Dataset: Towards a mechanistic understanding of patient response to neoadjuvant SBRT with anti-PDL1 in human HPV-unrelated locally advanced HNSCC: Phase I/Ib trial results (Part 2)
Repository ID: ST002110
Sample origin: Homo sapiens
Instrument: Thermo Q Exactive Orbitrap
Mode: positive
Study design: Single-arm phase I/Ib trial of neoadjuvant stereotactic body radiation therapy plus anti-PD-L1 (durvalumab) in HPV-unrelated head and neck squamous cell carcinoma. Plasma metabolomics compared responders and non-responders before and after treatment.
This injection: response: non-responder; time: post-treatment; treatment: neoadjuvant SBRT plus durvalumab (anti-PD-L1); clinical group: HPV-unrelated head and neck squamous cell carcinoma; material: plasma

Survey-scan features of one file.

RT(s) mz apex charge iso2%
57 94.065 3.7e4 - -
57 691.011 2.6e4 - -
58 87.055 7.2e4 - -
58 98.060 6.6e4 - -
58 127.123 5.4e4 - -
58 101.096 3.5e4 - -
58 391.986 3.0e4 - -
58 203.067 2.8e4 - -
58 173.128 2.5e4 - -
58 175.511 1.2e5 - -
58 352.046 4.0e4 - -
58 127.075 3.8e4 - -
58 112.519 5.6e4 - -
58 101.509 5.5e4 - -
58 125.096 2.8e4 - -
59 142.123 5.4e4 - -
59 174.012 3.7e4 - -
59 127.087 3.5e4 - -
59 69.070 4.5e4 - -
60 195.087 3.2e4 - -
60 174.112 2.1e4 - -
60 87.100 1.0e5 - -
60 86.084 2.2e4 - -
60 195.138 2.2e4 - -
60 235.169 2.1e4 - -
60 128.107 6.8e4 - -
60 143.930 6.7e4 - -
60 133.930 5.1e4 - -
60 87.044 4.2e4 - -
60 122.060 3.4e4 - -
60 115.095 3.0e4 - -
60 252.943 2.5e4 - -
60 83.037 2.2e4 - -
60 151.075 2.1e4 - -
61 139.087 3.8e4 - -
61 262.038 3.4e4 - -
61 179.093 3.3e4 - -
61 127.075 3.0e4 - -
61 716.022 2.9e4 - -
61 134.106 2.6e4 - -
61 163.075 2.4e4 - -
61 162.058 3.4e4 - -
61 196.045 2.7e4 - -
61 116.082 2.0e4 - -
62 104.107 3.0e5 - -
62 370.023 1.5e5 - -
62 276.144 1.5e5 - -
62 88.039 1.2e5 - -
62 143.959 1.0e5 - -
62 83.068 7.1e4 - -
62 237.954 5.7e4 - -
62 145.954 4.2e4 - -
62 158.037 2.4e4 - -
62 171.138 2.2e4 - -
62 111.044 2.0e4 - -
62 143.118 9.6e4 - -
62 92.071 4.7e4 - -
62 157.097 3.1e4 - -
62 211.131 2.8e4 - -
62 278.196 2.7e4 - -
62 147.029 2.6e4 - -
62 125.060 2.5e4 - -
62 125.038 2.3e4 - -
63 78.999 2.8e4 - -
63 224.988 3.2e4 - -
63 159.084 2.2e4 - -
63 194.117 8.5e4 - -
63 112.519 5.5e4 - -
63 146.081 4.4e4 - -
63 226.083 4.3e4 - -
63 213.185 2.4e4 - -
63 97.065 2.1e4 - -
63 282.170 2.0e4 - -
64 154.050 8.8e4 - -
64 181.026 7.8e4 - -
64 349.007 7.4e4 - -
64 336.018 6.0e4 - -
64 339.011 4.2e4 - -
64 353.045 3.5e4 - -
64 100.957 3.5e4 - -
64 125.964 3.5e4 - -
64 154.069 3.3e4 - -
64 185.128 2.9e4 - -
64 199.169 2.8e4 - -
64 149.988 2.8e4 - -
64 716.022 2.7e4 - -
64 110.009 2.2e4 - -
65 79.018 5.8e4 - -
65 99.080 2.8e4 - -
65 118.065 2.5e4 - -
65 237.221 2.0e4 - -
65 218.138 1.9e5 1 -
65 164.136 7.4e4 - -
65 141.102 5.0e4 - -
65 142.987 2.8e4 - -
65 91.027 2.7e4 - -
65 84.960 2.4e4 - -
65 234.170 2.0e4 - -
66 112.519 5.3e4 - -
66 156.077 2.2e4 - -
